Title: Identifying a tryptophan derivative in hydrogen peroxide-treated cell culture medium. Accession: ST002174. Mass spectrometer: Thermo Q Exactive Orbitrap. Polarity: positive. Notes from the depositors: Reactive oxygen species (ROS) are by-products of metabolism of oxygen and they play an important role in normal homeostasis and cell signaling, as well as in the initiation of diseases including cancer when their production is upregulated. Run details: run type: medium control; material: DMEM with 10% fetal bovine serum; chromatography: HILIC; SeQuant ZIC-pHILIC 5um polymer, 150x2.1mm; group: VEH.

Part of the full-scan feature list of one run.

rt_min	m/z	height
12.16	150.0340	1.6e5
12.16	238.1201	9.1e4
12.16	235.1102	5.3e4
12.16	237.1168	4.4e4
12.16	218.0210	3.6e4
12.16	149.0306	2.7e4
12.18	214.0137	5.6e4
12.18	103.0257	2.8e4
12.18	239.1234	2.6e4
12.20	139.0501	6.3e4
12.20	600.2825	5.1e4
12.20	235.9955	3.4e4
12.20	276.1657	3.0e4
12.20	287.0608	2.5e4
12.23	157.0799	2.9e5
12.23	156.0407	6.9e4
12.23	165.0488	6.2e4
12.23	144.9499	3.1e4
12.23	215.2224	2.8e4
12.25	134.0812	4.7e4
12.25	98.0605	2.5e4
12.27	204.2257	2.5e4
12.29	280.1872	3.5e4
12.32	184.1191	1.7e5
12.32	275.1704	3.7e4
12.34	212.0393	6.2e4
12.34	156.0417	5.0e4
12.34	165.0499	4.0e4
12.34	282.1174	3.2e4
12.34	172.0712	2.8e4
12.39	184.0265	1.2e5
12.41	196.0089	5.9e4
12.43	162.9288	3.5e4
12.43	202.9210	2.9e4
12.45	122.0065	1.2e5
12.45	186.9436	4.1e4
12.45	96.9578	4.0e4
12.48	128.9535	2.7e5
12.48	137.9838	7.8e4
12.48	327.0681	3.9e4
12.50	338.0753	1.8e5
12.50	197.0080	3.9e4
12.54	262.1501	1.0e5
12.54	234.1435	2.8e4
12.54	230.0824	2.5e4
12.57	184.1180	1.1e5
12.57	145.0137	2.9e4
12.59	184.0268	1.0e5
12.59	194.1018	3.1e4
12.61	234.1440	5.9e4
12.64	379.0365	1.5e5
12.64	379.0245	5.3e4
12.64	414.0462	4.2e4
12.64	101.1078	4.2e4
12.64	395.0016	3.3e4
12.64	243.0257	2.5e4
12.66	88.0763	1.7e5
12.66	293.0833	8.0e4
12.66	309.1645	3.5e4
12.68	165.1271	2.5e4
12.71	204.1338	4.7e4
12.75	120.9725	6.5e4
12.83	259.0414	3.1e4
12.85	232.1397	1.7e5
12.85	183.0059	1.2e5
12.85	180.9991	3.9e4
12.85	224.0194	3.2e4
12.85	204.9876	2.9e4
12.85	202.0375	2.5e4
12.87	178.9923	3.6e4
12.92	203.9551	2.8e4
12.94	210.0982	7.7e4
12.94	232.0800	3.7e4
12.94	273.0359	2.7e4
12.96	205.0814	2.6e4
13.03	268.1022	3.2e4
13.05	204.1338	5.2e4
13.08	592.0536	1.1e5
13.08	198.0270	5.1e4
13.08	262.1501	3.4e4
13.08	424.0415	2.5e4
13.10	408.0184	1.9e5
13.10	584.0879	1.1e5
13.10	586.0946	1.1e5
13.10	585.0913	1.1e5
13.10	425.0448	9.8e4
13.10	184.1179	7.3e4
13.10	203.1040	5.6e4
13.10	405.0085	5.2e4
13.10	407.0151	5.0e4
13.10	406.0122	4.7e4
13.10	309.1773	4.7e4
13.10	589.0432	3.1e4
13.10	276.1545	3.0e4
13.10	591.0499	2.7e4
13.10	423.0383	2.7e4
13.10	590.0471	2.6e4
13.12	383.1147	3.0e5
13.12	383.1023	1.7e5
13.12	260.0433	1.4e5
13.12	301.0697	1.2e5
13.12	285.0922	1.1e5
13.12	219.0259	8.2e4
13.12	212.1511	8.1e4
13.12	281.0290	7.4e4
13.12	146.1650	6.5e4
13.12	223.0740	5.4e4
13.12	281.1712	5.2e4
13.12	105.0427	4.6e4
13.12	290.0748	3.6e4
13.12	489.1323	3.3e4
13.12	614.0360	3.1e4
13.12	284.0581	2.7e4
13.12	421.0618	2.6e4
13.12	422.0347	2.6e4
13.12	299.1091	2.6e4
13.15	399.0799	1.2e5
13.15	193.0943	1.0e5
13.15	212.0379	6.9e4
13.17	244.0661	3.5e5
13.17	243.0318	1.8e5
13.17	225.0339	3.4e4
13.17	405.0846	2.6e4
13.19	203.2226	2.5e5
13.19	195.0792	1.1e5
13.19	300.0356	6.0e4
13.19	259.0093	5.6e4
13.19	245.0816	4.9e4
13.19	191.0658	4.8e4
13.21	212.0395	6.0e4
13.21	265.0135	5.4e4
13.21	184.0285	4.5e4
13.21	203.0006	3.9e4
13.21	193.0725	3.0e4
13.21	103.9556	3.0e4
13.21	217.0610	2.5e4
13.21	295.1424	2.5e4
13.24	203.1054	3.9e4
13.24	144.9508	3.1e4
13.31	145.0139	3.0e4
13.33	128.9535	2.9e5
13.33	186.9436	4.8e4
13.35	137.9838	8.7e4
13.35	120.9725	7.1e4
13.35	197.0079	4.5e4
13.35	162.9288	4.0e4
13.35	202.9210	3.3e4
13.35	144.1019	2.8e4
13.35	144.9274	2.6e4
13.38	337.1707	3.1e5
13.38	347.1790	1.8e5
13.40	122.0065	1.3e5
13.42	181.0637	3.1e5
13.42	138.0581	1.8e5
13.42	161.1282	9.9e4
13.42	177.0503	4.9e4
13.42	261.0361	4.3e4
13.42	143.0484	4.2e4
13.42	136.0515	4.0e4
13.42	278.0627	3.7e4
13.42	134.0448	3.4e4
13.42	178.0535	3.1e4
13.42	180.0603	3.1e4
13.42	202.0419	2.8e4
13.45	309.1646	1.9e5
13.45	203.0456	1.9e5
13.45	124.0412	1.6e5
13.45	430.1043	1.4e5
13.45	454.0928	1.2e5
13.45	427.0942	7.7e4
13.45	179.0570	7.5e4
13.45	212.1498	5.9e4
13.45	201.0387	5.7e4
13.45	295.1491	5.6e4
13.45	283.0180	4.2e4
13.45	317.1788	3.8e4
13.45	199.0320	3.7e4
13.45	431.1001	3.3e4
13.45	452.0859	3.0e4
13.45	428.0903	2.7e4
13.45	163.0533	2.5e4
13.48	406.1882	9.8e4
13.48	458.0998	7.2e4
13.48	442.1460	6.2e4
13.48	243.0257	4.1e4
13.48	429.1010	3.0e4
13.48	225.0152	2.5e4
13.59	235.9122	8.7e4
13.59	139.0501	6.3e4
13.59	142.0516	3.3e4
13.64	96.9578	4.1e4
13.66	203.0060	6.9e4
13.66	203.9550	3.0e4
13.68	217.9495	3.1e4
13.71	142.9480	6.9e4
13.71	220.9247	3.6e4
13.78	201.9721	3.0e4
13.80	317.0960	3.5e4
13.82	345.0966	1.6e5
13.82	233.9141	9.3e4
